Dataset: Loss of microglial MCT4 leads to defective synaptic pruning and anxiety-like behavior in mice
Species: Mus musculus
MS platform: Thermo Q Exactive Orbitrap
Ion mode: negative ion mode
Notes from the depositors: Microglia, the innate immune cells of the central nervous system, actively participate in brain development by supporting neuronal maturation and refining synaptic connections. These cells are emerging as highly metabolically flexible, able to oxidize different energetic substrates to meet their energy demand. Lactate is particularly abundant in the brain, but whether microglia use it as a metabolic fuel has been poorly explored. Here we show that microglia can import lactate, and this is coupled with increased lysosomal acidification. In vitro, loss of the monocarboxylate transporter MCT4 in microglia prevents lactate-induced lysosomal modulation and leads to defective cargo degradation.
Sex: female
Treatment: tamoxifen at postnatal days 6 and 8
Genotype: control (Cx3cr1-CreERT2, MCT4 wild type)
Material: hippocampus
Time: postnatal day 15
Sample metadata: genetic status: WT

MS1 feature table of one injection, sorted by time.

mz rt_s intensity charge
246.888 4 3.2e3 -
76.968 5 5.8e4 -
275.880 6 3.6e3 -
82.028 6 7.1e4 -
76.968 6 6.1e4 -
290.894 6 3.2e3 -
350.860 6 3.0e3 -
116.923 7 6.1e3 -
196.905 8 5.8e3 -
99.924 8 1.3e4 -
114.055 9 2.9e3 -
232.965 9 3.5e3 -
100.998 10 7.1e4 -
99.990 10 1.4e4 -
118.003 10 3.5e3 -
121.998 10 3.1e3 -
134.895 10 4.4e3 -
347.039 10 3.4e3 -
169.122 10 3.0e3 -
116.923 11 7.2e3 -
173.081 11 3.0e3 -
115.050 12 1.0e5 -
137.023 12 3.4e3 -
170.081 13 3.2e3 -
82.028 14 6.7e4 -
198.900 14 4.6e3 -
99.924 14 1.3e4 -
132.943 14 4.0e3 -
92.973 14 3.9e3 -
156.990 15 3.8e3 -
154.024 15 3.1e3 -
108.027 15 2.9e3 -
180.972 16 3.5e3 -
99.018 16 8.8e4 -
275.880 16 3.3e3 -
76.010 16 3.0e3 -
129.091 17 3.5e4 -
157.005 17 3.6e3 -
116.931 18 7.6e3 -
194.914 18 3.5e3 -
299.098 18 3.5e3 -
100.998 19 5.0e4 -
123.038 19 3.4e3 -
99.018 20 9.0e4 -
197.902 20 6.2e3 -
227.040 20 3.3e3 -
183.076 20 3.0e3 -
184.915 21 3.3e3 -
212.988 21 3.0e3 -
118.965 22 3.2e3 -
145.060 22 3.0e3 -
194.056 23 3.3e3 -
118.013 23 2.9e3 -
150.001 23 3.6e3 -
194.988 24 3.1e3 -
125.071 24 3.3e3 -
213.149 25 3.0e3 -
114.988 25 3.0e3 -
223.118 25 3.0e3 -
194.914 25 3.0e3 -
82.028 26 6.2e4 -
91.029 26 5.2e4 -
193.926 26 8.3e3 -
153.066 26 3.6e3 -
109.940 26 3.1e3 -
193.962 27 4.9e3 -
277.874 27 3.5e3 -
246.888 27 3.3e3 -
158.089 27 3.0e3 -
233.154 27 2.9e3 -
177.967 27 2.5e4 -
163.951 27 1.4e4 -
149.936 27 1.4e4 -
196.905 27 7.8e3 -
197.902 27 6.9e3 -
92.927 27 4.6e3 -
212.916 27 4.4e3 -
90.970 27 3.7e3 -
165.931 27 3.1e3 -
76.010 27 3.1e3 -
173.117 27 3.0e3 -
172.141 27 3.0e3 -
354.852 27 2.9e3 -
174.991 27 2.9e3 -
243.908 28 2.0e4 -
207.941 28 1.8e4 -
99.924 28 1.3e4 -
188.971 28 1.2e4 -
206.944 28 1.1e4 -
187.918 28 4.2e3 -
107.925 28 3.9e3 -
227.041 28 3.7e3 -
136.968 28 3.2e3 -
208.960 28 3.0e3 -
202.986 28 1.1e4 -
94.982 28 6.7e3 -
199.918 28 3.4e3 -
172.993 29 7.3e3 -
146.960 29 7.3e3 -
121.940 29 4.2e3 -
